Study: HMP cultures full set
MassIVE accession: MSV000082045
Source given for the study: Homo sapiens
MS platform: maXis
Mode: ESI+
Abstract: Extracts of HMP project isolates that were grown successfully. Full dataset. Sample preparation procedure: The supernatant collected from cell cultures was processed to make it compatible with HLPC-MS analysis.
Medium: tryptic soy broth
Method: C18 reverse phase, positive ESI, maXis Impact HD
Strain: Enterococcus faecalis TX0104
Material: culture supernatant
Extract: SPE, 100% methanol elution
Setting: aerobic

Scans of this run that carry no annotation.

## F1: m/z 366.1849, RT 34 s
105.0640: 0.714
106.0681: 0.050
110.0658: 0.022
122.0916: 0.827
123.0942: 0.060
125.0664: 0.080
178.1300: 0.026
181.0949: 1.000
182.0970: 0.072
203.1013: 0.131
223.1547: 0.041
227.0845: 0.027
245.0954: 0.635
246.0956: 0.036
251.1488: 0.064

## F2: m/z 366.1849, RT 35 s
86.0917: 0.058
105.0639: 0.848
106.0670: 0.076
110.0669: 0.081
120.0755: 0.056
122.0911: 0.943
123.0958: 0.053
125.0660: 0.141
136.0739: 0.047
181.0953: 1.000
182.0989: 0.084
203.1022: 0.111
223.1485: 0.067
227.0836: 0.045
245.0950: 0.462
246.0931: 0.053
251.1495: 0.109
261.1179: 0.045

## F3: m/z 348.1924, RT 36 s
79.0482: 0.024
84.0348: 0.045
86.0895: 0.103
105.0642: 0.985
106.0677: 0.069
122.0916: 1.000
123.0937: 0.087
209.0910: 0.024
215.1349: 0.022
227.1024: 0.048
301.0735: 0.029

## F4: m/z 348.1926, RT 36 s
84.0383: 0.056
86.0895: 0.150
102.0479: 0.061
105.0645: 0.674
108.0394: 0.035
122.0918: 1.000
123.0947: 0.114
148.0561: 0.048
172.0603: 0.032
185.1722: 0.050
215.1382: 0.096
219.1396: 0.028
227.0990: 0.042
228.1052: 0.045
241.0833: 0.032
247.1129: 0.031
267.1318: 0.029
315.6594: 0.033

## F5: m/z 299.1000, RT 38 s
86.0896: 0.197
120.0754: 0.042
126.0855: 0.106
128.1005: 0.035
130.0820: 0.039
144.0871: 0.038
155.1147: 0.168
172.0925: 0.090
173.1223: 0.169
174.1286: 0.062
183.1101: 0.077
187.1058: 0.048
201.1214: 1.000
202.1250: 0.146
211.1418: 0.045
253.0889: 0.066
258.1183: 0.035
286.1554: 0.037

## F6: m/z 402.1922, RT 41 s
84.0361: 0.330
84.0732: 1.000
85.0765: 0.122
102.0495: 0.511
129.0974: 0.301
130.0454: 0.285
148.0566: 0.976
185.0895: 0.112
217.0807: 0.142
235.0913: 0.321
240.1310: 0.165
258.1459: 0.161
314.1309: 0.145
332.1455: 0.388
355.1601: 0.129
373.1735: 0.190
384.6737: 0.128
393.1880: 0.185

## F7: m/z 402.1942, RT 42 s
84.0359: 0.164
84.0735: 1.000
86.0892: 0.131
102.0492: 0.261
116.0646: 0.110
129.0979: 0.122
130.0450: 0.198
148.0563: 0.598
201.1251: 0.110
215.1368: 0.193
235.0938: 0.203
258.1478: 0.135
305.6677: 0.138
332.1464: 0.321
355.1581: 0.119
373.1724: 0.197
384.1765: 0.119
393.1884: 0.190

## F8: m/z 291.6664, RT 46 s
84.0363: 0.771
84.0737: 0.530
86.0903: 0.080
101.1020: 0.075
118.0814: 0.225
120.0762: 0.282
129.0630: 0.239
129.0975: 1.000
130.0599: 0.068
130.1019: 0.159
191.1160: 0.162
195.0767: 0.092
195.1099: 0.112
215.1386: 0.470
240.1313: 0.344
260.1497: 0.655
269.1682: 0.066
283.1508: 0.121

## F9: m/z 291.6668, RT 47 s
84.0372: 0.713
84.0731: 0.333
85.0423: 0.089
86.0894: 0.137
118.0817: 0.259
120.0751: 0.145
129.0634: 0.196
129.0981: 1.000
130.0994: 0.113
191.1171: 0.063
195.0744: 0.074
195.1113: 0.096
212.1020: 0.057
215.1379: 0.578
240.1005: 0.056
240.1348: 0.344
260.1484: 0.418
283.1517: 0.201

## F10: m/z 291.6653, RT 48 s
84.0380: 0.715
84.0744: 0.663
86.0879: 0.287
110.0569: 0.100
118.0797: 0.234
120.0756: 0.167
129.0619: 0.197
129.0973: 1.000
139.0814: 0.127
167.0769: 0.125
169.1303: 0.109
195.1089: 0.138
202.0795: 0.103
215.1348: 0.314
240.1323: 0.360
247.1090: 0.104
260.1497: 0.555
283.1524: 0.169

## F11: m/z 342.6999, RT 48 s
84.0376: 0.135
84.0736: 0.532
86.0894: 0.731
110.0662: 0.369
115.0819: 0.099
116.0650: 0.140
120.0686: 0.087
129.0973: 1.000
130.0822: 0.153
130.1006: 0.106
147.0720: 0.098
155.0803: 0.093
171.1088: 0.120
227.1044: 0.155
245.1130: 0.715
254.1497: 0.108
266.1207: 0.092
324.1472: 0.110

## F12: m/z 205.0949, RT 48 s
115.0489: 0.042
117.0524: 0.034
118.0600: 0.185
119.0629: 0.022
130.0603: 0.039
132.0759: 0.073
142.0614: 0.047
143.0683: 0.085
144.0764: 0.132
146.0559: 0.379
147.0595: 0.033
159.0882: 0.082
170.0570: 0.056
188.0678: 1.000
189.0715: 0.099
205.0954: 0.044

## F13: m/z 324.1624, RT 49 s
112.0798: 0.120
120.0748: 0.202
125.0679: 0.087
164.0891: 0.344
169.0847: 0.099
183.1490: 0.189
188.0684: 0.174
200.1484: 0.269
201.0831: 0.089
210.0875: 1.000
211.0835: 0.101
213.0855: 0.129
229.1547: 0.330
269.1618: 0.271
272.1352: 0.688
273.1424: 0.104
292.1629: 0.459
301.1567: 0.126

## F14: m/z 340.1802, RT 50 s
84.0372: 0.142
86.0887: 0.246
110.0655: 1.000
115.0814: 0.121
130.0461: 0.212
147.0723: 0.399
155.0888: 0.419
188.0688: 0.274
221.1027: 0.121
227.1010: 0.397
244.1278: 0.783
245.1257: 0.109
249.0970: 0.142
266.1251: 0.515
288.1085: 0.193
305.1357: 0.206
323.1454: 0.606
324.1447: 0.121

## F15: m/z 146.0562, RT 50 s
91.0467: 0.131
117.0514: 0.110
118.0598: 0.991
119.0619: 0.050
146.0560: 1.000

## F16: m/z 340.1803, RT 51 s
84.0375: 0.184
86.0901: 0.240
101.0647: 0.079
110.0663: 1.000
115.0815: 0.087
130.0444: 0.149
147.0731: 0.430
155.0897: 0.316
176.0799: 0.086
221.1023: 0.100
227.0996: 0.353
244.1291: 0.813
249.0965: 0.286
266.1234: 0.469
288.1090: 0.170
305.1332: 0.191
323.1475: 0.587
324.1491: 0.112

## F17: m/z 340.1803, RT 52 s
84.0371: 0.144
86.0892: 0.169
101.0642: 0.061
110.0656: 1.000
111.0665: 0.072
130.0444: 0.139
147.0722: 0.326
155.0887: 0.374
186.0848: 0.061
227.1020: 0.211
244.1272: 0.574
245.1327: 0.064
249.0971: 0.179
260.1134: 0.071
266.1251: 0.391
288.1088: 0.170
305.1349: 0.141
323.1459: 0.335

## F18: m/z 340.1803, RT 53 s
83.0531: 0.094
84.0377: 0.121
86.0896: 0.217
110.0658: 1.000
111.0685: 0.067
130.0448: 0.113
147.0726: 0.347
155.0892: 0.306
176.0800: 0.072
221.0998: 0.088
227.1017: 0.282
244.1277: 0.632
245.1315: 0.080
249.0976: 0.183
266.1234: 0.425
288.1107: 0.169
305.1355: 0.104
323.1469: 0.404

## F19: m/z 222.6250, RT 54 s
84.0162: 0.048
84.0369: 0.815
85.0216: 0.050
86.0895: 0.187
87.0474: 0.042
102.0475: 0.087
115.0811: 0.190
120.0737: 0.046
129.0938: 0.038
130.0439: 1.000
131.0535: 0.043
136.0876: 0.126
166.1218: 0.066
173.1249: 0.414
174.1308: 0.071
200.1048: 0.036
201.1234: 0.275
206.1261: 0.038

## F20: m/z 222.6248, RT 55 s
84.0370: 0.540
85.0361: 0.052
86.0907: 0.245
109.9862: 0.039
115.0802: 0.248
130.0453: 1.000
136.0891: 0.052
147.0729: 0.056
148.0596: 0.039
159.9676: 0.069
173.1266: 0.537
174.1328: 0.106
181.0929: 0.038
183.0848: 0.039
184.0991: 0.086
198.1254: 0.048
199.1164: 0.039
201.1199: 0.217

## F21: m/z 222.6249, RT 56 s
84.0356: 0.656
84.0771: 0.061
85.0412: 0.123
86.0892: 0.138
102.0453: 0.107
115.0815: 0.251
116.0776: 0.083
124.0769: 0.055
130.0434: 1.000
131.0766: 0.055
138.0841: 0.057
141.0992: 0.069
166.1167: 0.112
171.1120: 0.078
173.1260: 0.484
184.0873: 0.133
201.1190: 0.253
216.9771: 0.071

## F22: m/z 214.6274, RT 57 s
84.0366: 0.775
84.0734: 0.104
85.0389: 0.080
86.0895: 0.497
114.0852: 0.070
115.0809: 0.323
128.0949: 0.099
130.0455: 1.000
131.0494: 0.076
141.0971: 0.046
144.1125: 0.049
147.0750: 0.114
148.1106: 0.081
157.1309: 0.336
166.1201: 0.081
169.1264: 0.055
185.1259: 0.229
190.1347: 0.045

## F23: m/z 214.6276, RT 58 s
84.0371: 0.854
86.0903: 0.428
87.0938: 0.064
102.0502: 0.117
115.0804: 0.242
123.0846: 0.046
128.1010: 0.056
130.0459: 1.000
132.0553: 0.042
157.1307: 0.368
158.1345: 0.055
166.1178: 0.098
168.0991: 0.065
181.0993: 0.044
183.1053: 0.063
183.1456: 0.057
185.1246: 0.196
213.1195: 0.065

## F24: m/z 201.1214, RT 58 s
86.0892: 0.616
100.1042: 0.105
107.0445: 0.081
114.0586: 0.070
114.0859: 0.186
126.0872: 0.093
127.0818: 0.312
132.0991: 0.079
141.1113: 0.126
155.0768: 0.830
155.1148: 0.126
155.9717: 0.074
156.0981: 0.095
170.9621: 0.067
173.1274: 0.468
174.1250: 0.133
176.9794: 0.130
201.1216: 1.000

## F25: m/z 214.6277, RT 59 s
84.0366: 0.659
84.9534: 0.035
86.0901: 0.271
101.0645: 0.057
102.0484: 0.030
115.0802: 0.243
116.0774: 0.030
128.0965: 0.039
130.0450: 1.000
131.0445: 0.068
135.0883: 0.029
147.0729: 0.049
157.1292: 0.338
169.1069: 0.041
181.0982: 0.030
185.1278: 0.277
186.1255: 0.030
213.1207: 0.071

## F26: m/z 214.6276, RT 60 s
84.0374: 1.000
86.0556: 0.060
86.0889: 0.360
102.0464: 0.154
115.0809: 0.289
123.0828: 0.076
130.0450: 0.761
136.0965: 0.083
138.1229: 0.078
152.0667: 0.056
157.1298: 0.221
158.1245: 0.061
163.2138: 0.074
185.1256: 0.231
187.1209: 0.067
195.1136: 0.087
206.1160: 0.060
213.1188: 0.195

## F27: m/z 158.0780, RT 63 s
84.0372: 1.000
85.0398: 0.097
105.9355: 0.031
106.9855: 0.035
115.0505: 0.025
117.0267: 0.031
120.0246: 0.037
123.0228: 0.045
124.9987: 0.046
129.0936: 0.023
130.0450: 0.034
130.0625: 0.044
130.0802: 0.107
131.9659: 0.033
132.0257: 0.025
135.9404: 0.026
139.9966: 0.030
158.0779: 0.834

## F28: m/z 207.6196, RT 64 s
84.0367: 0.650
84.9544: 0.047
85.0372: 0.056
86.0898: 0.301
102.0483: 0.081
115.0803: 0.176
116.0626: 0.046
119.0584: 0.079
130.0461: 1.000
143.0628: 0.058
143.1122: 0.409
144.1125: 0.050
147.0485: 0.069
148.0570: 0.062
155.0798: 0.046
166.1185: 0.050
171.1070: 0.085
179.1370: 0.049

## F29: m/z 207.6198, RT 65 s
84.0372: 1.000
84.0724: 0.066
85.0398: 0.176
86.0893: 0.594
102.0493: 0.061
115.0817: 0.311
121.0874: 0.136
130.0463: 0.814
131.0498: 0.081
132.0528: 0.068
142.0628: 0.045
143.1140: 0.478
144.1184: 0.068
147.0706: 0.054
166.1172: 0.156
171.1123: 0.156
189.0718: 0.059
199.1060: 0.077

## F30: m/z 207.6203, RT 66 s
84.0375: 0.980
84.0740: 0.029
85.0413: 0.062
86.0894: 0.459
102.0490: 0.110
115.0810: 0.340
116.0842: 0.039
126.9449: 0.030
130.0449: 1.000
143.1150: 0.466
147.0564: 0.029
147.0720: 0.056
151.1001: 0.033
166.1217: 0.077
171.1078: 0.108
181.0943: 0.034
189.0670: 0.030
199.1042: 0.090

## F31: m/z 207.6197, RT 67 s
75.0491: 0.045
84.0371: 0.822
86.0900: 1.000
101.0686: 0.128
102.0502: 0.118
115.0815: 0.289
116.0641: 0.058
130.0449: 0.897
130.0906: 0.064
131.0477: 0.048
143.1145: 0.430
147.0744: 0.114
161.0674: 0.065
166.1218: 0.088
171.1142: 0.107
185.1109: 0.041
189.0673: 0.094
199.1048: 0.101

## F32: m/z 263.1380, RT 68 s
84.0761: 0.101
86.0891: 0.709
91.0142: 0.068
91.0483: 0.246
147.0865: 0.129
147.1086: 0.300
157.1280: 0.286
158.1343: 0.134
175.0857: 0.180
176.0934: 0.089
187.1420: 0.066
203.0809: 0.204
244.1646: 0.330
244.2084: 0.082
245.0907: 1.000
245.1599: 0.091
246.0879: 0.105
246.1266: 0.070

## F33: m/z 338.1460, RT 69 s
84.0373: 0.903
102.0485: 0.745
120.0768: 0.135
130.0451: 0.771
148.0573: 1.000
157.0941: 0.347
167.0779: 0.330
181.0578: 0.422
185.0883: 0.194
199.0675: 0.291
217.0842: 0.260
227.0681: 0.183
227.1014: 0.136
235.0917: 0.144
245.0774: 0.425
296.1242: 0.124
298.1379: 0.229
314.1359: 0.144

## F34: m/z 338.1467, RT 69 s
84.0373: 1.000
102.0491: 0.844
110.0677: 0.126
116.0658: 0.151
130.0455: 0.617
148.0569: 0.792
157.0956: 0.336
181.0604: 0.317
185.0924: 0.132
193.0924: 0.146
199.0689: 0.199
207.1028: 0.155
217.0793: 0.370
227.0663: 0.279
235.0906: 0.162
245.0751: 0.743
298.1348: 0.165
326.1328: 0.233

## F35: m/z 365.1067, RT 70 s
84.0368: 1.000
85.0419: 0.392
86.0885: 0.473
102.0478: 0.671
120.0773: 0.574
125.0683: 0.236
130.0452: 0.308
133.0669: 0.198
136.0725: 0.447
142.0817: 0.211
200.1121: 0.203
253.1212: 0.430
277.1601: 0.215
318.0919: 0.274
322.6606: 0.194
332.0932: 0.253
333.0968: 0.591
356.1065: 0.371

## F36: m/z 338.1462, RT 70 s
84.0377: 1.000
86.0904: 0.123
102.0491: 0.836
110.0662: 0.215
130.0461: 0.511
136.0723: 0.204
148.0559: 0.587
157.0928: 0.326
181.0594: 0.258
185.0882: 0.141
199.0694: 0.390
207.1007: 0.130
217.0807: 0.392
227.0659: 0.224
245.0751: 0.715
311.1305: 0.172
314.1403: 0.116
326.1354: 0.152

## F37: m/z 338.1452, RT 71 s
84.0381: 0.788
84.0742: 0.148
102.0469: 0.551
116.0633: 0.161
130.0477: 0.464
136.0733: 0.141
148.0575: 0.637
149.0583: 0.143
157.0970: 0.248
167.0799: 0.192
181.0576: 0.296
185.0890: 0.176
199.0681: 0.215
217.0809: 0.466
227.0639: 0.164
235.0959: 0.130
245.0739: 1.000
315.0537: 0.136

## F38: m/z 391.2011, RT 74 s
84.0379: 0.277
84.0732: 0.125
86.0888: 0.336
110.0651: 0.275
120.0779: 0.297
147.0718: 0.270
166.0498: 0.197
175.1051: 0.186
187.1419: 0.690
215.1378: 0.304
217.1296: 0.165
223.1529: 0.157
230.1376: 0.410
244.1265: 1.000
245.1326: 0.354
355.1911: 0.619
373.2011: 0.267
391.1972: 0.408

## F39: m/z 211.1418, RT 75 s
86.0876: 0.112
98.0508: 0.030
110.0668: 0.056
112.0773: 0.030
114.0597: 0.047
114.0860: 0.046
120.0757: 0.124
138.1238: 0.045
141.0909: 0.031
143.0090: 0.038
153.0645: 0.059
154.0741: 0.067
155.1221: 0.030
155.1561: 0.047
156.0137: 0.030
183.1436: 0.056
203.0298: 0.031
211.1417: 1.000

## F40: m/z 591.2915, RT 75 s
84.0360: 0.082
86.0882: 0.189
110.0661: 0.363
129.0607: 0.082
129.0938: 0.084
178.1294: 0.246
185.0859: 0.122
223.1532: 0.296
239.1500: 0.113
240.1298: 0.077
244.1299: 0.298
251.1503: 0.088
332.1422: 0.344
333.1529: 0.138
361.1945: 0.079
474.2544: 0.191
517.7556: 0.077
591.2912: 1.000

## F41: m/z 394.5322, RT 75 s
84.0372: 0.895
84.0735: 0.233
86.0890: 0.277
102.0488: 0.738
110.0660: 0.960
120.0773: 0.186
129.0959: 0.419
130.0459: 0.807
148.0569: 1.000
178.1311: 0.365
185.0903: 0.186
217.0834: 0.182
223.1542: 0.411
235.0903: 0.265
251.1489: 0.309
367.1998: 0.173
376.1900: 0.728
376.6935: 0.226

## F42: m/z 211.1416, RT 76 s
86.0895: 0.090
98.0387: 0.044
98.0538: 0.031
120.0755: 0.138
121.0809: 0.032
133.0874: 0.032
139.9765: 0.035
140.1392: 0.037
154.0672: 0.068
155.0765: 0.042
155.1427: 0.035
157.1163: 0.051
162.0037: 0.042
168.0673: 0.035
183.1458: 0.234
187.0733: 0.041
187.1146: 0.049
211.1431: 1.000

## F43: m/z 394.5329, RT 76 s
84.0369: 0.658
84.0740: 0.178
102.0494: 0.498
110.0651: 0.926
129.0989: 0.181
130.0453: 0.681
139.0845: 0.166
148.0563: 1.000
178.1309: 0.328
185.0900: 0.287
223.1559: 0.521
235.0894: 0.268
251.1494: 0.326
361.2001: 0.197
376.1919: 0.573
376.6924: 0.204
379.2122: 0.177
382.8600: 0.179

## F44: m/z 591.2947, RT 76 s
84.0743: 0.039
110.0656: 0.177
129.0957: 0.070
178.1310: 0.186
185.0919: 0.047
223.1549: 0.140
235.0915: 0.039
244.1301: 0.053
251.1507: 0.107
332.1453: 0.389
333.1514: 0.066
361.2029: 0.059
424.7169: 0.062
425.7257: 0.051
474.2507: 0.091
582.2806: 0.037
582.7838: 0.060
591.2945: 1.000

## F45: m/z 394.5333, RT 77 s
84.0373: 0.604
84.0735: 0.153
86.0894: 0.105
102.0495: 0.602
110.0661: 0.629
120.0764: 0.109
129.0982: 0.131
130.0454: 0.689
148.0567: 1.000
178.1317: 0.284
199.0704: 0.119
223.1527: 0.395
235.0918: 0.198
251.1497: 0.320
361.2000: 0.105
376.1919: 0.665
376.6920: 0.214
379.2096: 0.127

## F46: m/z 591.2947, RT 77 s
86.0901: 0.065
110.0657: 0.258
129.0985: 0.078
178.1325: 0.137
185.0890: 0.054
223.1533: 0.260
235.0966: 0.049
239.1493: 0.045
251.1487: 0.130
332.1461: 0.401
333.1486: 0.066
361.1985: 0.058
424.7181: 0.045
425.7209: 0.046
474.2510: 0.055
474.7522: 0.048
517.7654: 0.063
591.2942: 1.000

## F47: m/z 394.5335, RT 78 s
84.0373: 0.621
84.0737: 0.221
86.0891: 0.181
102.0491: 0.541
110.0660: 1.000
129.0983: 0.233
130.0451: 0.679
148.0565: 0.845
157.0928: 0.138
178.1308: 0.406
217.0769: 0.133
223.1539: 0.505
235.0929: 0.163
251.1484: 0.209
330.1796: 0.117
361.2002: 0.147
376.1927: 0.523
376.6909: 0.202

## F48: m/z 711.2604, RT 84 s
139.0828: 0.558
167.0783: 0.756
225.0839: 0.177
227.1008: 0.311
229.1168: 0.434
296.1263: 0.264
321.1574: 0.444
344.1847: 0.824
368.0823: 0.200
413.2043: 0.419
414.2081: 0.272
594.1904: 0.216
595.2717: 0.605
596.2740: 0.203
613.2839: 0.648
614.2872: 0.266
693.2584: 0.187
711.2583: 1.000

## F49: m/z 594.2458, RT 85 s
138.0508: 1.000
155.0761: 0.103
202.0532: 0.323
219.0773: 0.573
245.0755: 0.140
256.1310: 0.132
277.0830: 0.113
284.1224: 0.162
348.1258: 0.349
358.1687: 0.169
376.1700: 0.447
463.1490: 0.525
464.1565: 0.146
530.2409: 0.102
576.2401: 0.177
591.2990: 0.126
591.7971: 0.103
594.2479: 0.661

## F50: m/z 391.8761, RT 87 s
84.0731: 1.000
86.0892: 0.503
88.0330: 0.120
102.0479: 0.197
129.0972: 0.532
130.0487: 0.198
147.0718: 0.194
199.1059: 0.155
209.0899: 0.135
217.1176: 0.326
227.1013: 0.132
230.1383: 0.132
244.1273: 0.695
245.1265: 0.242
349.6832: 0.139
355.1890: 0.164
380.1967: 0.203
385.8775: 0.119

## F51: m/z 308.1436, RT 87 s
84.0372: 0.380
84.0732: 0.609
86.0905: 0.138
102.0512: 0.137
104.0462: 0.163
116.0666: 0.121
118.0589: 0.130
129.0981: 1.000
146.0559: 0.171
150.0558: 0.272
159.0876: 0.188
188.0687: 0.282
195.1106: 0.211
205.0945: 0.432
209.0899: 0.142
222.1256: 0.192
275.1331: 0.119
284.1409: 0.540

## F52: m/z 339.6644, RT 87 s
84.0371: 0.086
86.0885: 0.164
110.0668: 0.082
130.0458: 0.110
147.0739: 0.171
165.0719: 0.154
189.0720: 0.119
190.0580: 0.458
191.0633: 0.075
193.0684: 0.121
217.0714: 0.193
227.1007: 0.117
235.0816: 1.000
236.0838: 0.110
244.1282: 0.355
294.1195: 0.119
304.1053: 0.490
322.1123: 0.361

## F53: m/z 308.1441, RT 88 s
84.0362: 0.438
84.0728: 0.687
104.0462: 0.377
129.0987: 1.000
130.1008: 0.174
133.0294: 0.115
139.0830: 0.154
146.0546: 0.296
150.0539: 0.188
159.0889: 0.118
181.0935: 0.132
188.0688: 0.578
205.0947: 0.336
209.0947: 0.165
222.1263: 0.158
240.1308: 0.329
247.1079: 0.141
284.1474: 0.391

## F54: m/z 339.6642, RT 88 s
86.0890: 0.068
110.0638: 0.089
130.0441: 0.112
147.0727: 0.123
165.0731: 0.155
172.0448: 0.077
189.0733: 0.103
190.0592: 0.432
193.0701: 0.104
217.0693: 0.194
218.0557: 0.070
227.1010: 0.220
235.0802: 1.000
236.0849: 0.080
244.1283: 0.325
294.1165: 0.164
304.1029: 0.437
322.1133: 0.387

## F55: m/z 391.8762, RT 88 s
84.0728: 1.000
86.0891: 0.632
101.1053: 0.133
102.0481: 0.127
120.0744: 0.151
129.0966: 0.498
130.0481: 0.154
147.0717: 0.324
157.0951: 0.158
197.1262: 0.127
199.1047: 0.216
217.1166: 0.805
226.1175: 0.183
244.1295: 0.860
245.1262: 0.135
327.1120: 0.114
358.1937: 0.141
385.8715: 0.097

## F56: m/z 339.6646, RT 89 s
110.0653: 0.083
130.0460: 0.169
147.0720: 0.217
165.0756: 0.111
171.0668: 0.082
189.0750: 0.180
190.0596: 0.461
193.0663: 0.198
217.0704: 0.110
227.1007: 0.134
235.0807: 1.000
236.0840: 0.082
244.1287: 0.379
259.0795: 0.083
294.1169: 0.110
304.1018: 0.369
322.1130: 0.478
323.1172: 0.131

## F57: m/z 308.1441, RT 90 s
84.0378: 0.240
84.0758: 0.633
86.0909: 0.233
104.0449: 0.256
116.0646: 0.152
129.0972: 1.000
133.0267: 0.132
139.0796: 0.159
150.0565: 0.233
195.1124: 0.163
205.0958: 0.246
209.0899: 0.219
211.1140: 0.160
222.1221: 0.213
240.1331: 0.711
275.1365: 0.257
284.1440: 0.848
286.1368: 0.244

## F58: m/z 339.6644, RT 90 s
86.0896: 0.101
109.0587: 0.065
115.0811: 0.086
130.0465: 0.236
147.0723: 0.177
165.0714: 0.139
168.0275: 0.064
189.0756: 0.136
190.0594: 0.440
217.0699: 0.131
218.0562: 0.068
227.1022: 0.070
235.0805: 1.000
236.0890: 0.080
244.1280: 0.424
304.1029: 0.434
315.0652: 0.115
322.1146: 0.313

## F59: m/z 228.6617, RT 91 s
84.0734: 0.471
86.0902: 0.536
101.0978: 0.063
115.0447: 0.055
116.0659: 1.000
117.0664: 0.054
118.9299: 0.046
123.0971: 0.060
129.0980: 0.289
138.1279: 0.068
161.0889: 0.052
197.1619: 0.190
200.1703: 0.046
205.0294: 0.047
211.1095: 0.062
211.1600: 0.060
212.0966: 0.055
227.1375: 0.051

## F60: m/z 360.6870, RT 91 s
84.0375: 0.144
84.0740: 0.209
86.0914: 0.253
110.0660: 0.487
116.0661: 0.945
129.0984: 0.526
176.1173: 0.143
178.1275: 0.080
199.1799: 0.138
227.1008: 0.129
231.0963: 0.085
247.1341: 0.079
274.1215: 0.105
289.1566: 0.226
312.1570: 0.199
317.0930: 0.086
333.0550: 0.156
360.6849: 1.000

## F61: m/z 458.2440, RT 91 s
84.0729: 0.354
86.0887: 0.576
120.0769: 0.152
129.0981: 0.511
136.0695: 0.209
155.0775: 0.197
197.1271: 0.538
203.0996: 1.000
217.1165: 0.163
229.1521: 0.180
239.1501: 0.141
244.1248: 0.522
261.1231: 0.805
262.1252: 0.220
341.2482: 0.267
360.6877: 0.385
361.1848: 0.141
456.3146: 0.404

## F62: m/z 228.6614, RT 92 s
79.0530: 0.111
84.0750: 0.594
86.0908: 0.238
95.0772: 0.097
99.0884: 0.104
116.0636: 1.000
127.0892: 0.114
129.1004: 0.295
130.1017: 0.171
156.0987: 0.201
157.1304: 0.255
175.1146: 0.104
177.0504: 0.097
183.0808: 0.094
191.0681: 0.114
200.1723: 0.211
210.1572: 0.195
211.1413: 0.114

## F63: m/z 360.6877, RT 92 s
84.0365: 0.120
84.0744: 0.205
86.0891: 0.318
110.0652: 0.634
116.0658: 0.729
129.0964: 0.370
199.1784: 0.171
226.1268: 0.075
244.1354: 0.085
253.1292: 0.157
289.1539: 0.119
303.1586: 0.121
312.6621: 0.082
317.1010: 0.137
333.0550: 0.078
335.0869: 0.092
336.1262: 0.083
360.6875: 1.000

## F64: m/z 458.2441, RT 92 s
84.0736: 0.230
86.0885: 0.118
107.0450: 0.116
110.0674: 0.108
120.0756: 0.111
129.0982: 0.181
136.0708: 0.201
155.0781: 0.108
169.1290: 0.126
197.1280: 0.577
203.0999: 0.362
244.1323: 0.349
261.1247: 1.000
262.1254: 0.148
341.2545: 0.192
360.6828: 0.332
361.1882: 0.209
456.3221: 0.203

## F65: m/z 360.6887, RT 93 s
84.0365: 0.083
84.0753: 0.102
86.0900: 0.236
110.0668: 0.415
116.0662: 1.000
129.0981: 0.236
157.0922: 0.069
171.1045: 0.062
199.1776: 0.110
226.1178: 0.062
227.1032: 0.074
227.1733: 0.091
251.1512: 0.075
270.1832: 0.070
289.1579: 0.302
312.1594: 0.092
333.0502: 0.118
360.6878: 0.713

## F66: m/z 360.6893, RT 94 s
84.0379: 0.208
84.0734: 0.175
86.0901: 0.503
110.0664: 0.498
116.0658: 1.000
129.0968: 0.455
157.0937: 0.142
176.1162: 0.189
189.1194: 0.083
199.1800: 0.112
239.1431: 0.098
246.1414: 0.099
270.1862: 0.073
289.1596: 0.210
303.1540: 0.155
317.0988: 0.086
336.1300: 0.080
360.6902: 0.918

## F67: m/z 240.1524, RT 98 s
82.0436: 0.092
86.0898: 1.000
102.0524: 0.092
110.0656: 0.187
125.0454: 0.123
146.0196: 0.092
150.0518: 0.120
151.0586: 0.085
156.0736: 0.477
157.0936: 0.159
166.0607: 0.190
178.1324: 0.151
184.1226: 0.085
190.1352: 0.120
214.0542: 0.113
224.7550: 0.090
229.0646: 0.085
234.1032: 0.120

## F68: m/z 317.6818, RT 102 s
84.0384: 0.246
84.0739: 0.584
86.0894: 0.620
91.0483: 0.272
102.0479: 0.197
119.0430: 0.180
129.0977: 0.961
130.0481: 0.225
136.0716: 1.000
173.1251: 0.402
199.1789: 0.331
227.1044: 0.282
244.1301: 0.523
244.1649: 0.250
256.1670: 0.175
286.1695: 0.287
292.1688: 0.214
300.1700: 0.188

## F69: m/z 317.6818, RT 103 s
84.0370: 0.156
84.0731: 0.235
86.0890: 0.087
91.0472: 0.117
102.0490: 0.120
119.0441: 0.119
129.0974: 0.520
130.0450: 0.158
136.0712: 1.000
137.0758: 0.087
147.0720: 0.217
199.1782: 0.088
227.1017: 0.238
244.1279: 0.625
245.1301: 0.080
256.1631: 0.117
286.1668: 0.155
292.1652: 0.210

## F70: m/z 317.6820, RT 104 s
84.0372: 0.151
84.0736: 0.176
91.0481: 0.111
102.0490: 0.075
119.0440: 0.116
129.0978: 0.528
130.0455: 0.188
136.0720: 1.000
137.0738: 0.082
147.0415: 0.101
147.0726: 0.180
227.1015: 0.260
244.1289: 0.618
256.1648: 0.122
275.1396: 0.082
286.1657: 0.128
292.1660: 0.219
317.6833: 0.083

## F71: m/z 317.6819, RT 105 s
84.0374: 0.150
84.0734: 0.171
91.0476: 0.094
102.0483: 0.099
119.0440: 0.119
129.0978: 0.511
130.0451: 0.166
136.0717: 1.000
137.0748: 0.094
147.0402: 0.087
147.0733: 0.205
227.1016: 0.273
244.1290: 0.646
244.1647: 0.072
256.1643: 0.136
286.1670: 0.142
292.1657: 0.242
309.1672: 0.086

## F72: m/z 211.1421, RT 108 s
84.9526: 0.051
86.0889: 0.205
98.0528: 0.106
107.0811: 0.044
114.0879: 0.081
136.0775: 0.059
138.1201: 0.052
153.0624: 0.036
154.0689: 0.108
155.1489: 0.051
163.0463: 0.067
166.1215: 0.054
171.1072: 0.041
172.0494: 0.040
183.1445: 0.083
187.1237: 0.038
195.0930: 0.040
211.1426: 1.000

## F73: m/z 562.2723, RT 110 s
86.0899: 0.406
87.0938: 0.109
142.1162: 0.115
173.1247: 0.516
187.1436: 0.116
197.1251: 0.476
215.1012: 0.209
215.1387: 0.297
249.0734: 0.428
296.1964: 0.904
297.1975: 0.154
316.1541: 0.135
348.1408: 0.940
349.1411: 0.132
429.2360: 0.454
449.1878: 0.215
544.2722: 0.114
562.2763: 1.000

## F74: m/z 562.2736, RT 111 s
86.0902: 0.664
134.0415: 0.274
142.1205: 0.239
173.1254: 0.722
174.1310: 0.185
197.1273: 0.272
215.1003: 0.276
215.1393: 0.694
244.1294: 0.154
249.0714: 0.582
296.1975: 0.812
297.2023: 0.269
348.1429: 1.000
349.1455: 0.142
429.2370: 0.319
449.1914: 0.368
544.2592: 0.165
562.2787: 0.901
